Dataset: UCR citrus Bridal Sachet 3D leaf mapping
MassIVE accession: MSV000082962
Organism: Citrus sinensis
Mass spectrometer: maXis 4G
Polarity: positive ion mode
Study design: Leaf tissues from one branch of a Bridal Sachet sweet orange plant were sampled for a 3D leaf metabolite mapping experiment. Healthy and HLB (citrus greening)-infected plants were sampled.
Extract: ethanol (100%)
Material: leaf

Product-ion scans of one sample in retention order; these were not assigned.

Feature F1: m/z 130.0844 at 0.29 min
msms <- data.frame(productMz = c(130.085, 84.077, 84.040, 85.062, 125.024, 86.094, 114.092, 128.103),
  rel_int = c(100.0, 30.9, 2.7, 1.5, 1.0, 0.9, 0.8, 0.8))

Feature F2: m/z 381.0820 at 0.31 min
msms <- data.frame(productMz = c(381.082, 379.161, 116.069, 217.013, 128.043, 236.069, 219.033, 220.115, 286.077, 246.068, 203.056, 148.062, 339.029, 203.106),
  rel_int = c(100.0, 11.2, 5.7, 4.6, 4.4, 4.2, 4.1, 3.8, 3.7, 3.7, 3.2, 3.0, 3.0, 2.9))

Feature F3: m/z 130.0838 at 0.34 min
msms <- data.frame(productMz = c(130.083, 84.076, 111.118, 125.984, 84.052, 84.006),
  rel_int = c(100.0, 64.2, 8.5, 6.3, 5.0, 3.8))

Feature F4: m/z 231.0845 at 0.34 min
msms <- data.frame(productMz = c(206.975, 191.001, 128.068, 182.032, 102.051, 209.013, 156.068, 159.998, 128.993, 170.997, 178.045, 190.977, 201.980, 99.076),
  rel_int = c(100.0, 92.1, 78.9, 78.9, 73.7, 68.4, 60.5, 57.9, 55.3, 55.3, 52.6, 52.6, 52.6, 44.7))

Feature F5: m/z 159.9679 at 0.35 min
msms <- data.frame(productMz = c(151.036, 159.970, 90.946, 112.986, 149.017, 88.080, 142.045),
  rel_int = c(100.0, 94.6, 83.8, 70.3, 67.6, 64.9, 64.9))

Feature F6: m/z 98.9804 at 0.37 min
msms <- data.frame(productMz = c(98.979, 96.006),
  rel_int = c(100.0, 15.0))

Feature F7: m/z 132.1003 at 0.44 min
msms <- data.frame(productMz = c(86.092, 132.099, 113.954, 85.064, 130.019, 105.032, 113.054),
  rel_int = c(100.0, 78.1, 12.5, 11.7, 9.4, 6.6, 5.1))

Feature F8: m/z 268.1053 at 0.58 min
msms <- data.frame(productMz = c(136.059, 268.106, 137.064, 145.048, 160.073, 132.979, 94.037, 122.050, 133.046, 232.079, 225.132),
  rel_int = c(100.0, 62.5, 9.6, 9.6, 9.3, 8.9, 7.2, 7.2, 7.2, 7.2, 5.5))

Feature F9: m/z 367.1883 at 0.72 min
msms <- data.frame(productMz = c(367.191, 322.129, 160.075, 134.064, 365.099, 205.131, 185.038, 206.042, 260.080, 85.023, 152.040, 164.922, 296.155, 325.014),
  rel_int = c(100.0, 18.9, 18.7, 4.9, 4.3, 4.1, 3.5, 3.5, 3.5, 3.0, 2.8, 2.8, 2.8, 2.8))

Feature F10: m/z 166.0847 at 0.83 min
msms <- data.frame(productMz = c(120.078, 166.088, 149.047, 121.081, 131.071, 143.989, 90.066, 125.983, 154.985, 129.009, 105.066, 124.081, 162.000, 131.044),
  rel_int = c(100.0, 73.6, 16.7, 15.1, 13.8, 13.8, 12.1, 11.3, 11.3, 10.5, 8.4, 8.4, 7.9, 7.5))

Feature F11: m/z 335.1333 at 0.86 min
msms <- data.frame(productMz = c(335.130, 117.050, 83.043, 106.974, 138.044, 287.017, 163.038, 253.020, 161.914, 179.069, 322.035, 278.887, 288.153, 105.031),
  rel_int = c(100.0, 14.2, 12.0, 11.3, 11.3, 10.2, 9.9, 9.9, 9.5, 9.5, 9.5, 8.8, 8.8, 7.3))

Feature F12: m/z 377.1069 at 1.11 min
msms <- data.frame(productMz = c(377.108, 127.035, 333.119, 151.037, 148.048, 337.050, 343.041, 141.038, 291.107, 129.037, 158.119, 177.039, 197.130, 233.030),
  rel_int = c(100.0, 17.5, 14.6, 13.9, 12.1, 11.4, 10.7, 10.4, 9.6, 9.3, 8.6, 8.6, 8.6, 8.6))

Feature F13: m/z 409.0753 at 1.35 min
msms <- data.frame(productMz = c(409.079, 199.035, 233.025, 177.053, 263.003, 368.985, 142.956, 147.974, 83.042, 105.022, 197.124, 212.069, 346.997, 248.062),
  rel_int = c(100.0, 29.8, 27.4, 15.9, 12.1, 10.3, 10.0, 9.7, 8.9, 8.9, 8.9, 8.9, 8.9, 8.6))

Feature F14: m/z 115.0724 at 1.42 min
msms <- data.frame(productMz = c(115.071, 97.061, 100.939, 108.949),
  rel_int = c(100.0, 83.6, 5.5, 4.9))

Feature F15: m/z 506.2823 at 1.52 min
msms <- data.frame(productMz = c(327.202, 506.281, 133.082, 328.206, 89.055, 177.113, 239.152, 177.054, 134.083, 327.131, 222.129, 325.146, 112.074, 179.114),
  rel_int = c(100.0, 53.3, 24.2, 18.0, 8.7, 6.5, 6.4, 4.9, 3.9, 3.7, 3.3, 2.6, 2.6, 2.6))

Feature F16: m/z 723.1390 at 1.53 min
msms <- data.frame(productMz = c(409.076, 177.053, 233.028, 337.052, 410.075, 199.030, 259.111, 339.060, 234.029, 471.061, 267.002, 570.698, 153.127, 323.142),
  rel_int = c(100.0, 49.9, 21.9, 17.4, 14.8, 13.9, 7.7, 7.3, 6.2, 5.7, 5.6, 5.4, 5.3, 5.3))

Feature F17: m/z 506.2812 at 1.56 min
msms <- data.frame(productMz = c(327.202, 506.280, 328.203, 133.083, 177.110, 89.055, 329.204, 341.176, 504.250, 105.029, 90.059, 205.135, 465.195, 297.126),
  rel_int = c(100.0, 35.4, 16.9, 8.8, 8.2, 6.2, 3.6, 3.5, 3.4, 3.0, 2.5, 2.3, 2.3, 2.2))

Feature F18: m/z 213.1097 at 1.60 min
msms <- data.frame(productMz = c(213.110, 195.119, 162.970, 181.057, 201.002),
  rel_int = c(100.0, 10.0, 6.9, 4.5, 3.1))

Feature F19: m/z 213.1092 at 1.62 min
msms <- data.frame(productMz = c(213.110, 179.067, 207.056, 195.128, 184.918, 161.995, 143.994, 166.002, 177.001),
  rel_int = c(100.0, 8.8, 6.3, 5.8, 5.5, 5.2, 4.9, 4.7, 4.7))

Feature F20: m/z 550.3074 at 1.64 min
msms <- data.frame(productMz = c(371.229, 550.312, 133.084, 177.109, 372.227, 207.065, 89.059, 177.052, 548.256, 283.177, 221.138, 371.190, 548.681, 468.134),
  rel_int = c(100.0, 59.9, 43.9, 42.1, 27.7, 24.1, 13.7, 13.7, 12.9, 12.4, 11.7, 11.4, 10.7, 9.6))

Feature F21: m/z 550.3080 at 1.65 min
msms <- data.frame(productMz = c(371.230, 550.310, 89.056, 372.230, 133.083, 177.113, 283.178, 221.139, 548.255, 373.245, 134.087, 393.207, 353.221, 207.061),
  rel_int = c(100.0, 49.6, 27.5, 22.2, 16.5, 11.1, 6.2, 6.2, 5.4, 4.2, 2.9, 2.9, 2.5, 2.4))

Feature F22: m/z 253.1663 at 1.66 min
msms <- data.frame(productMz = c(177.058, 145.026, 224.989, 230.979, 161.008, 143.004, 170.041, 119.055, 133.076, 232.944, 149.058, 208.990, 178.057, 184.099),
  rel_int = c(100.0, 62.4, 28.0, 19.3, 16.5, 14.7, 14.2, 11.9, 11.9, 11.9, 11.5, 11.5, 11.0, 11.0))

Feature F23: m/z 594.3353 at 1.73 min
msms <- data.frame(productMz = c(577.160, 415.252, 337.072, 439.105, 457.117, 594.335, 345.130, 379.081, 559.144, 475.115, 295.063, 427.100, 325.078, 499.121),
  rel_int = c(100.0, 59.9, 50.0, 45.2, 44.0, 42.2, 39.5, 38.3, 32.9, 32.6, 26.3, 24.3, 23.4, 21.6))

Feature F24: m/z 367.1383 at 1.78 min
msms <- data.frame(productMz = c(367.140, 263.132, 264.131, 305.143, 177.056, 218.101, 135.113, 106.017, 207.052, 234.049, 183.085, 352.108, 228.105, 305.239),
  rel_int = c(100.0, 22.4, 11.6, 8.1, 6.1, 5.6, 5.2, 4.9, 4.9, 4.7, 4.6, 4.6, 4.4, 4.4))

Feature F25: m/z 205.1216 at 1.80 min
msms <- data.frame(productMz = c(159.114, 149.055, 119.083, 147.077, 144.089, 107.080, 131.081, 145.098, 187.112, 149.100, 95.998, 145.066, 188.117, 203.037),
  rel_int = c(100.0, 32.3, 22.3, 21.4, 20.2, 17.7, 17.2, 16.4, 16.0, 14.3, 12.6, 12.6, 11.3, 11.3))

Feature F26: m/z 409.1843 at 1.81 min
msms <- data.frame(productMz = c(409.186, 407.187, 162.051, 233.028, 85.023, 349.181, 229.120, 203.054, 204.052, 231.127, 260.051, 105.067, 198.104, 221.007),
  rel_int = c(100.0, 54.6, 16.1, 12.0, 11.5, 10.5, 9.3, 8.2, 8.2, 8.2, 7.8, 7.2, 6.6, 6.6))

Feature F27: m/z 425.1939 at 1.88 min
msms <- data.frame(productMz = c(425.194, 117.071, 365.170, 141.135, 177.057, 367.083, 225.108, 385.156, 148.096, 164.062, 173.134, 219.066, 366.187, 381.114),
  rel_int = c(100.0, 12.2, 11.5, 10.7, 10.7, 9.4, 8.9, 8.4, 8.2, 8.2, 8.2, 7.4, 6.9, 6.9))

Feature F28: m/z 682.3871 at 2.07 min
msms <- data.frame(productMz = c(682.389, 503.310, 133.084, 680.336, 89.056, 415.255, 504.309, 641.310, 177.113, 221.136, 265.166, 503.232, 87.040, 416.259),
  rel_int = c(100.0, 89.5, 30.1, 24.3, 18.8, 18.4, 9.9, 8.6, 7.1, 6.5, 5.3, 4.9, 4.0, 3.8))

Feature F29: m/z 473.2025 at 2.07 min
msms <- data.frame(productMz = c(473.207, 459.277, 207.135, 207.065, 471.219, 89.055, 456.194, 145.048, 309.191, 177.110, 207.038, 133.077, 133.095, 107.066),
  rel_int = c(100.0, 81.0, 54.2, 37.5, 22.5, 18.6, 16.6, 15.8, 15.4, 14.6, 13.8, 13.0, 12.6, 11.9))

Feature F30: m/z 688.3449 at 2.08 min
msms <- data.frame(productMz = c(688.338, 685.289, 641.299, 686.292, 599.306, 686.339, 525.286, 211.064, 685.388, 298.099, 642.321, 686.229, 194.075, 591.199),
  rel_int = c(100.0, 86.9, 54.3, 30.3, 24.0, 22.6, 18.6, 17.2, 16.7, 16.3, 13.6, 13.1, 12.7, 12.2))

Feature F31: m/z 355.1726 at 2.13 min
msms <- data.frame(productMz = c(355.172, 317.659, 286.082, 353.142, 194.047, 228.126, 143.070, 149.023, 178.056, 249.052, 318.990, 169.986, 221.007, 321.192),
  rel_int = c(100.0, 12.3, 10.6, 9.9, 9.6, 9.2, 8.9, 8.9, 8.9, 8.9, 8.9, 8.5, 8.5, 7.8))

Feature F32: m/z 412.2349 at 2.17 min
msms <- data.frame(productMz = c(188.089, 412.232, 142.082, 191.082, 121.098, 124.073, 128.069, 395.183, 177.057, 410.210, 161.099, 377.279, 84.077, 275.026),
  rel_int = c(100.0, 53.4, 35.3, 19.5, 18.0, 17.7, 14.3, 13.5, 12.8, 12.8, 12.4, 12.0, 11.7, 11.7))

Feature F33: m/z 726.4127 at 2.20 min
msms <- data.frame(productMz = c(724.361, 547.332, 726.407, 686.334, 459.283, 133.085, 529.331, 724.242, 481.070, 388.160, 89.055, 621.746, 138.052, 197.113),
  rel_int = c(100.0, 94.4, 87.9, 53.0, 48.0, 32.3, 23.7, 21.2, 19.7, 18.2, 17.2, 17.2, 16.2, 15.7))

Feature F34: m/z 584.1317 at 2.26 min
msms <- data.frame(productMz = c(584.128, 455.098, 437.098, 405.051, 353.101, 370.029, 283.063, 456.107, 406.059, 313.078, 335.055, 387.027, 489.073, 518.797),
  rel_int = c(100.0, 66.7, 38.6, 38.1, 34.9, 32.3, 31.7, 31.2, 30.2, 25.9, 24.3, 21.2, 21.2, 20.6))

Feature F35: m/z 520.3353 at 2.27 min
msms <- data.frame(productMz = c(503.308, 520.337, 89.056, 207.065, 177.112, 311.146, 518.120, 221.139, 133.084, 504.320, 309.177, 151.080, 393.159, 353.226),
  rel_int = c(100.0, 54.1, 35.9, 31.1, 19.2, 10.0, 9.4, 8.8, 8.4, 8.4, 7.6, 7.2, 7.2, 6.8))

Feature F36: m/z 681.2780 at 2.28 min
msms <- data.frame(productMz = c(319.128, 301.118, 259.108, 337.140, 338.141, 204.063, 361.082, 313.071, 313.123, 146.059, 174.059, 207.064, 260.107, 344.847),
  rel_int = c(100.0, 88.6, 86.4, 85.6, 46.2, 43.2, 33.9, 28.4, 28.0, 22.9, 19.1, 18.6, 16.5, 16.5))

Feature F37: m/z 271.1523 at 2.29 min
msms <- data.frame(productMz = c(271.154, 247.085, 218.092, 193.035, 203.036, 83.082, 176.997, 165.069, 252.094, 112.990, 181.047, 269.174, 247.054, 147.080),
  rel_int = c(100.0, 9.7, 3.3, 3.0, 3.0, 2.9, 2.8, 2.7, 2.7, 2.5, 2.5, 2.4, 2.3, 2.2))

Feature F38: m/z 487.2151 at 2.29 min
msms <- data.frame(productMz = c(487.213, 485.218, 177.049, 123.079, 215.068, 253.144, 239.129, 409.135, 149.087, 291.157, 207.059, 273.154, 278.116, 191.084),
  rel_int = c(100.0, 11.6, 9.0, 8.2, 6.6, 6.4, 5.7, 5.7, 5.5, 5.5, 5.3, 5.3, 5.0, 4.9))

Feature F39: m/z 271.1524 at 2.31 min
msms <- data.frame(productMz = c(271.153, 247.088, 122.046, 151.020, 252.085, 200.999, 206.048, 254.184, 213.068, 85.021, 196.049, 203.935, 262.060, 135.076),
  rel_int = c(100.0, 1.9, 1.6, 1.6, 1.6, 1.5, 1.5, 1.4, 1.2, 1.2, 1.2, 1.2, 1.2, 1.1))

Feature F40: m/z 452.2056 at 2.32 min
msms <- data.frame(productMz = c(452.203, 429.201, 260.113, 147.118, 182.088, 381.191, 256.110, 185.096, 251.069, 289.094, 99.038, 436.100, 291.122, 213.180),
  rel_int = c(100.0, 69.7, 40.4, 37.6, 34.9, 29.4, 27.5, 26.6, 26.6, 25.7, 24.8, 24.8, 23.8, 22.9))

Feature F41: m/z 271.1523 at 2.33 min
msms <- data.frame(productMz = c(271.152, 175.113, 252.089, 204.981, 262.042, 98.972, 148.088, 201.057, 203.035, 231.010, 246.043, 204.001, 149.153, 177.009),
  rel_int = c(100.0, 2.9, 2.9, 2.8, 2.8, 2.7, 2.5, 2.4, 2.4, 2.4, 2.4, 2.3, 2.2, 2.2))

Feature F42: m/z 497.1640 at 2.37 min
msms <- data.frame(productMz = c(497.164, 495.177, 341.029, 87.037, 495.252, 364.189, 293.164, 236.101, 433.168, 494.827, 153.091, 105.017, 319.214, 199.079),
  rel_int = c(100.0, 11.4, 5.4, 5.1, 5.0, 4.9, 4.6, 4.3, 4.3, 4.3, 4.2, 4.1, 4.1, 4.0))

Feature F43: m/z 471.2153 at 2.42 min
msms <- data.frame(productMz = c(471.211, 160.072, 139.110, 85.023, 469.244, 207.067, 177.051, 209.152, 127.036, 309.086, 321.063, 325.080, 284.120, 257.021),
  rel_int = c(100.0, 29.8, 16.8, 14.4, 12.8, 12.2, 12.0, 11.7, 9.8, 8.8, 8.8, 8.5, 8.2, 8.0))

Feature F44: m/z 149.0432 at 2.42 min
msms <- data.frame(productMz = c(93.027),
  rel_int = c(100.0))

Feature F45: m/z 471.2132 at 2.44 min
msms <- data.frame(productMz = c(471.212, 160.073, 127.033, 426.149, 177.055, 223.131, 203.141, 207.069, 119.110, 209.141, 305.088, 274.135, 123.037, 442.685),
  rel_int = c(100.0, 22.3, 8.3, 8.2, 6.7, 6.4, 5.9, 5.8, 5.0, 5.0, 4.6, 4.4, 4.1, 4.0))

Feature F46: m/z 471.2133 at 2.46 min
msms <- data.frame(productMz = c(471.214, 160.073, 426.159, 127.037, 222.119, 439.062, 121.100, 252.045, 377.052, 207.134, 123.083, 207.060, 109.027, 219.064),
  rel_int = c(100.0, 25.5, 21.5, 14.6, 11.2, 11.0, 10.3, 9.7, 9.5, 8.6, 7.4, 7.2, 7.0, 7.0))

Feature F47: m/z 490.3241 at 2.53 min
msms <- data.frame(productMz = c(490.326, 473.297, 103.072, 147.100, 474.301, 133.084, 177.111, 89.057, 191.126, 487.222, 227.163, 235.161, 309.195, 148.101),
  rel_int = c(100.0, 67.0, 25.4, 22.9, 19.3, 19.2, 13.8, 8.8, 6.2, 5.1, 5.0, 4.5, 3.9, 3.3))

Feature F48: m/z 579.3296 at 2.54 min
msms <- data.frame(productMz = c(579.324, 273.077, 577.153, 313.077, 577.279, 433.113, 415.102, 313.255, 371.123, 577.246, 145.045, 103.040, 314.060, 419.134),
  rel_int = c(100.0, 75.3, 40.1, 34.4, 33.0, 22.9, 19.8, 18.5, 18.5, 16.7, 16.3, 15.9, 15.9, 15.4))

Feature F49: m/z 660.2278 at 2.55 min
msms <- data.frame(productMz = c(660.234, 441.116, 309.085, 351.084, 339.089, 207.071, 459.129, 657.260, 127.034, 352.095, 471.129, 160.067, 470.156, 591.177),
  rel_int = c(100.0, 27.3, 24.5, 24.1, 20.3, 18.9, 17.8, 15.7, 15.0, 13.6, 12.9, 12.2, 11.5, 11.5))

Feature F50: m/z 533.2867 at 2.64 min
msms <- data.frame(productMz = c(533.286, 207.067, 517.330, 160.073, 89.056, 235.150, 470.215, 251.161, 121.100, 103.072, 516.193, 133.082, 337.246, 147.101),
  rel_int = c(100.0, 13.2, 11.1, 8.8, 6.9, 5.6, 4.8, 4.7, 4.6, 4.4, 4.4, 3.8, 3.8, 3.6))

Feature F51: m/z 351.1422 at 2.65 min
msms <- data.frame(productMz = c(351.145, 271.061, 247.128, 126.996, 318.066, 333.145, 309.063, 161.004, 273.085, 199.066, 203.027, 85.026, 248.115, 329.057),
  rel_int = c(100.0, 78.4, 69.9, 37.2, 18.4, 17.4, 16.7, 16.0, 16.0, 14.9, 14.9, 14.5, 14.2, 12.8))

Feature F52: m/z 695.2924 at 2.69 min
msms <- data.frame(productMz = c(207.063, 677.270, 678.281, 135.110, 693.238, 164.074, 208.071, 373.141, 175.035, 254.097, 512.204, 301.120, 413.209, 319.137),
  rel_int = c(100.0, 30.6, 24.8, 23.6, 22.3, 21.9, 21.9, 20.3, 19.8, 19.8, 18.6, 17.8, 17.4, 16.9))

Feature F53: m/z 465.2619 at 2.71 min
msms <- data.frame(productMz = c(465.261, 160.074, 301.067, 420.200, 381.090, 286.047, 178.050, 365.726, 421.127, 384.771, 147.047, 258.232, 239.110, 399.039),
  rel_int = c(100.0, 26.5, 5.7, 4.8, 3.3, 3.1, 2.9, 2.7, 2.7, 2.6, 2.5, 2.5, 2.4, 2.4))

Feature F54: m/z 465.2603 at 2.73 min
msms <- data.frame(productMz = c(465.260, 160.074, 206.135, 420.206, 301.076, 303.084, 148.078, 313.081, 227.142, 430.142, 181.115, 246.082, 446.145, 181.068),
  rel_int = c(100.0, 17.0, 8.3, 7.5, 7.3, 6.8, 5.7, 5.5, 5.0, 5.0, 4.7, 4.7, 4.7, 4.5))

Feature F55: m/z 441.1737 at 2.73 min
msms <- data.frame(productMz = c(441.177, 439.233, 398.139, 286.048, 308.105, 89.061, 210.089, 109.015, 359.102, 81.065, 397.175, 130.063, 146.093, 192.068),
  rel_int = c(100.0, 26.5, 16.4, 11.6, 11.3, 9.5, 9.1, 8.4, 8.0, 7.6, 7.6, 7.3, 7.3, 6.9))

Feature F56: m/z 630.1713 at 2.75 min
msms <- data.frame(productMz = c(303.087, 153.016, 476.113, 304.091, 465.139, 449.145, 129.052, 377.055, 177.054, 147.061, 395.064, 85.025, 630.174, 359.043),
  rel_int = c(100.0, 21.0, 20.9, 17.1, 17.1, 12.1, 10.1, 9.7, 9.4, 8.5, 8.4, 7.9, 7.0, 6.9))

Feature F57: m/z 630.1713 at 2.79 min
msms <- data.frame(productMz = c(303.087, 465.141, 476.116, 630.173, 449.144, 177.054, 304.091, 153.017, 147.064, 611.199, 395.066, 129.053, 331.097, 345.096),
  rel_int = c(100.0, 25.1, 21.9, 20.4, 15.8, 15.7, 12.6, 10.7, 9.9, 8.6, 8.2, 7.9, 6.7, 6.0))

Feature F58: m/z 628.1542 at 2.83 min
msms <- data.frame(productMz = c(301.072, 303.088, 375.038, 393.053, 449.144, 609.183, 207.061, 625.275, 317.064, 359.286, 273.004, 571.327, 331.098, 479.123),
  rel_int = c(100.0, 46.9, 37.2, 29.3, 25.6, 19.9, 15.9, 14.8, 13.6, 13.4, 11.9, 11.4, 11.1, 11.1))

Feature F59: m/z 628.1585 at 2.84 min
msms <- data.frame(productMz = c(301.071, 305.245, 303.088, 153.018, 341.273, 463.126, 465.135, 129.052, 137.091, 251.123, 464.158, 318.070, 113.060, 145.104),
  rel_int = c(100.0, 76.8, 47.6, 44.3, 42.7, 40.6, 27.6, 23.8, 22.7, 21.1, 20.0, 18.4, 17.3, 17.3))

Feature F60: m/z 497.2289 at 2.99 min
msms <- data.frame(productMz = c(497.230, 160.074, 299.260, 231.049, 270.084, 331.060, 307.119, 334.072, 216.100, 233.109, 225.107, 159.066, 211.166, 276.047),
  rel_int = c(100.0, 18.0, 15.8, 13.6, 11.2, 10.7, 9.5, 9.5, 9.0, 8.8, 8.3, 8.0, 8.0, 8.0))
